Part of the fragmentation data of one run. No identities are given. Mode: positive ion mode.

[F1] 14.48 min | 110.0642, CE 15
88.6906   518
91.4955   1000
97.6875   286
103.8807   500
110.0628   393

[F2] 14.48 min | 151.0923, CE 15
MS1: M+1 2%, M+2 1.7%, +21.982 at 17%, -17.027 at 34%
72.9280   297
94.0581   393
98.0633   356
99.0821   357
110.0652   374
111.0673   1000
112.0797   875
118.0569   339
126.0944   482
151.0905   429

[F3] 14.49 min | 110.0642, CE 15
77.8637   217
104.0756   1000
110.0637   797

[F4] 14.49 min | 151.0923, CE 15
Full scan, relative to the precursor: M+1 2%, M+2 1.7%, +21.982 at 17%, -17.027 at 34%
95.0501   688
110.0633   883
110.0672   336
127.1048   594
135.0850   1000

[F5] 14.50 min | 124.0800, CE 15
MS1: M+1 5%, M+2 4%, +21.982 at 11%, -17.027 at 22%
76.1497   214
80.7050   427
96.0615   214
108.5565   628
124.0809   1000

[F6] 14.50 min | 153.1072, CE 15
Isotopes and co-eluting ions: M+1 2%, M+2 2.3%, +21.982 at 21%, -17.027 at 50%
109.9563   333
111.9647   312
112.0795   1000
114.0947   333
127.0835   875
136.0772   479
153.1095   396

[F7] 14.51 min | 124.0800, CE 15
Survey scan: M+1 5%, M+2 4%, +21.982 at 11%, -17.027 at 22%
90.7924   1000

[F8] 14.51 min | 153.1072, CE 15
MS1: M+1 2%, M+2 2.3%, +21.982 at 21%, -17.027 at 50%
72.0738   1000
84.0717   411
98.0501   428
98.0633   500
112.0813   518
119.0543   375
126.0966   375
135.0296   353

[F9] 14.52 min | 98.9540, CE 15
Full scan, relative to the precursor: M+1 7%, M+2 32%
50.0585   165
50.9072   400
50.9524   177
53.9568   529
58.0101   373
58.9702   177
64.0462   400
68.0078   247
74.0296   329
79.9919   281
82.0136   1000
91.1036   177
96.1322   177

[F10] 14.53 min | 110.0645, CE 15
70.0577   594
72.9296   469
95.0530   1000
98.9549   594
101.9494   618

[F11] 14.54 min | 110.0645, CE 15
58.0737   639
72.9298   1000

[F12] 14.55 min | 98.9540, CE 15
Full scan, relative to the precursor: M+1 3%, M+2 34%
58.0567   733
66.9329   778
66.9918   332
69.9867   370
71.9240   489
73.0289   711
74.0182   645
75.0865   355
76.8774   374
78.9900   689
80.9710   444
81.9645   488
82.0597   688
86.0896   622
86.9809   822
87.9975   1000
90.9339   489
90.9764   333
92.9237   355
93.0872   489
96.0703   489
97.0874   417

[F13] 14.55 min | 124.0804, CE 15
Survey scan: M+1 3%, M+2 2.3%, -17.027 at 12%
69.1672   621
78.9440   517
85.2400   644
107.0523   1000

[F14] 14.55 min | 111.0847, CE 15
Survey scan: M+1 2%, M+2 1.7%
97.9468   420
98.9538   280
100.9500   399
111.0836   1000

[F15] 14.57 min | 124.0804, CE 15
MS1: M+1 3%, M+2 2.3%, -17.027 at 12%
101.9278   525
124.0795   1000

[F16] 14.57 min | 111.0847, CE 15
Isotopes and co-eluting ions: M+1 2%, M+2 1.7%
81.9292   748
97.9446   280
98.9529   224
100.9513   1000
103.9190   187

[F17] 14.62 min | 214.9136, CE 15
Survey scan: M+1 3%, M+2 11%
88.9062   238
104.0426   238
115.8819   349
116.9238   714
121.9475   333
130.0578   302
134.0815   1000
135.0618   460
140.9122   238
146.0768   714
158.9798   302
165.0641   302
171.0725   222
173.0734   302
174.0763   349
174.8943   285
175.0939   381
186.0658   540

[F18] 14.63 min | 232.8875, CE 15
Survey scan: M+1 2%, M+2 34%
86.0632   564
104.9604   419
109.0654   400
110.9720   309
120.0479   1000
122.0609   473
123.0867   419
126.0591   510
132.8972   358
133.0963   433
134.9002   619
146.0887   328
163.0282   710
165.0809   364
168.8712   491
170.0944   564
174.0859   328
176.1017   583
177.9205   400
178.1555   583
181.1143   346
190.0866   892
192.1200   819
192.9346   364
193.1111   491
194.0921   400
201.0419   783
203.8255   673

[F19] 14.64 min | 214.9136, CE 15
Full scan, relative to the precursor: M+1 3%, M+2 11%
68.0432   471
84.9528   382
105.0359   284
112.0207   293
112.9131   245
116.9243   233
118.0544   186
119.0419   274
124.8916   235
128.9011   235
132.9778   480
133.0708   186
133.9828   382
134.9458   216
135.0069   157
135.0851   206
143.0649   225
148.0808   203
154.0210   765
159.0689   255
173.1059   206
175.0947   1000
182.0774   255
184.0273   363
185.8863   216
197.1195   206
200.0795   177
200.1383   274

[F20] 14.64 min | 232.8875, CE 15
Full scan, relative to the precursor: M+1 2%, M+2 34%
112.9145   303
128.9954   550
130.0342   268
132.8959   250
137.9445   286
138.0105   268
138.0470   339
139.0931   625
145.0668   428
146.9260   500
152.0552   303
157.0720   375
158.0436   303
160.1062   357
168.0767   393
171.0328   339
173.9231   286
180.1050   536
180.9888   268
191.0914   571
191.9316   268
229.1708   1000

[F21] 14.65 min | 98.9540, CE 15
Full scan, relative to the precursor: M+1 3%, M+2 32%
53.2430   333
54.9402   283
55.2905   472
56.3155   377
56.6745   429
57.3846   302
57.8211   321
59.6908   321
60.5256   528
67.2548   377
70.7439   585
71.0219   283
78.1949   340
83.3497   1000
85.2171   774
85.7241   396
87.9956   698
91.7613   359
93.3587   340

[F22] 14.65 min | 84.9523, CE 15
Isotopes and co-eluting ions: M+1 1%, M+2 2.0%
69.7255   309
80.0115   1000

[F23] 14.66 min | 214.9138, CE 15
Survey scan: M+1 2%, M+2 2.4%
69.0361   364
89.9321   354
100.0813   285
110.0730   895
111.0374   285
118.9633   295
121.0584   315
129.0414   315
131.0566   325
133.0572   315
133.0685   1000
134.0663   511
135.0856   364
139.0828   413
142.0311   285
146.0639   364
146.0760   384
147.0594   389
155.1477   757
158.0652   384
159.0598   295
160.0528   590
162.0955   354
163.0926   787
173.0739   354
174.9099   384
177.1209   315
186.1046   354

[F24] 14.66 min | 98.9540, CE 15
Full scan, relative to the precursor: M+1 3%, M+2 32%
79.8710   1000

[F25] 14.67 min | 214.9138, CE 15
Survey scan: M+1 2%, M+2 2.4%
94.9685   622
105.9145   784
111.0742   559
118.0556   487
127.0465   648
132.9466   406
133.0509   1000
133.9212   406
136.0733   703
137.9572   595

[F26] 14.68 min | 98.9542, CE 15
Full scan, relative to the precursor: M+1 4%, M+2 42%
54.9340   875
70.0060   1000
70.0398   372
72.0627   729

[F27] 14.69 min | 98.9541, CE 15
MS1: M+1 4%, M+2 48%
53.9157   474
58.0890   395
68.0672   1000
84.8772   631
92.1008   437

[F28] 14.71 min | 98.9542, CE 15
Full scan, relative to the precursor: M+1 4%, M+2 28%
58.9495   1000
59.9350   475
65.0206   475
97.0077   650

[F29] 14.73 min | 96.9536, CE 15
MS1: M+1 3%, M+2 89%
61.0846   618
67.0872   625
70.0617   1000
82.1174   469
84.9567   438

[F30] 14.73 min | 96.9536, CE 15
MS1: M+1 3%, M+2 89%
62.3715   1000

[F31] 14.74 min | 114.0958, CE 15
57.0005   429
68.0214   514
68.0584   429
69.8945   1000
76.9197   829
87.9414   543
95.0527   600
97.9218   543
101.9633   629
108.1129   715
114.0944   1000

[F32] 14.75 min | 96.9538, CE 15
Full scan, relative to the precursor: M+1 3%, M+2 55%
50.7531   1000

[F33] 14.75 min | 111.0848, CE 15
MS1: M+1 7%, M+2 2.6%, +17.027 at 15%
72.0757   756
95.9459   415
100.9491   1000
105.9475   463

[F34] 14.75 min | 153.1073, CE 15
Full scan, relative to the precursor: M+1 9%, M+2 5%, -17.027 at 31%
52.9913   680
74.9294   347
85.0714   1000
112.0814   333
113.9554   373
114.0722   267
115.0458   280
126.0953   626
153.1039   333

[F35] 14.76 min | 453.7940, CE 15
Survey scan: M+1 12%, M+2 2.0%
101.9417   376
110.0658   160
126.0570   144
149.0822   216
162.9446   136
190.0679   288
193.0477   160
205.8193   240
207.0837   152
211.0493   200
247.7838   160
254.8078   280
258.8274   232
259.7571   328
268.1101   160
294.7854   1000
332.7411   152
333.7043   144
334.8604   288
349.7629   168
350.7567   192
352.7710   280
352.8257   152
362.9859   352
388.2393   136
390.7395   416
394.7591   256
413.7626   128

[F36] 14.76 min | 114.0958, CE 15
99.1268   1000

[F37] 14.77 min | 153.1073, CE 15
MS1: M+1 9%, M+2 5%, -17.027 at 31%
82.9451   287
112.9607   178
113.9579   1000

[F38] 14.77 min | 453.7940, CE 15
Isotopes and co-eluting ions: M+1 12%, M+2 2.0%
186.9476   413
209.7960   304
250.0039   326
263.7680   391
279.8633   368
284.0374   435
304.7547   304
332.2616   478
343.1771   370
344.7281   391
371.2096   413
373.1122   1000
381.1810   457
441.9376   326

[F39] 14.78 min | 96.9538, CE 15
60.9999   1000
62.0700   519
65.9231   704
74.8882   778
83.0407   732
88.0629   593

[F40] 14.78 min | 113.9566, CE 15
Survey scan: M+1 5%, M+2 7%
79.4273   1000

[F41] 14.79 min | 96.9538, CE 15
67.6352   1000

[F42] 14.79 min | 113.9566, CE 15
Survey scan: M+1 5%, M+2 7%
96.0725   1000

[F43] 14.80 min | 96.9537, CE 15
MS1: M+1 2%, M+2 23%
58.9226   193
60.9603   216
78.9903   1000
87.0536   683
87.0659   363
93.1209   159
94.0777   159

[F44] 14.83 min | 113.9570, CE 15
79.0447   1000

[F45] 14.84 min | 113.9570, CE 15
82.0063   1000

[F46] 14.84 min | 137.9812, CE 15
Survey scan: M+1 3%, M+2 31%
99.9520   1000
125.9675   787

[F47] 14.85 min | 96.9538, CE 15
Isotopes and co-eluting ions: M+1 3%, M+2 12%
57.0756   630
57.9249   435
64.9306   739
70.0819   326
86.9946   1000
87.9492   385

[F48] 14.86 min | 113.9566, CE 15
94.2189   1000
98.9543   1000

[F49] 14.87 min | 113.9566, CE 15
72.1378   1000

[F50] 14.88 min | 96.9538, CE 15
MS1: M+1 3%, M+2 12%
53.3220   86
54.8742   184
59.6754   1000
59.7555   129
60.2428   86
60.4712   172
62.7761   92
68.5352   95
74.4294   178
74.8626   258
79.8130   92
81.8105   166
82.3547   117
91.1947   190
91.9122   91

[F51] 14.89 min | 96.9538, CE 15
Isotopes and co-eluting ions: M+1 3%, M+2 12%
78.9519   1000

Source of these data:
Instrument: Waters SYNAPT G2-S
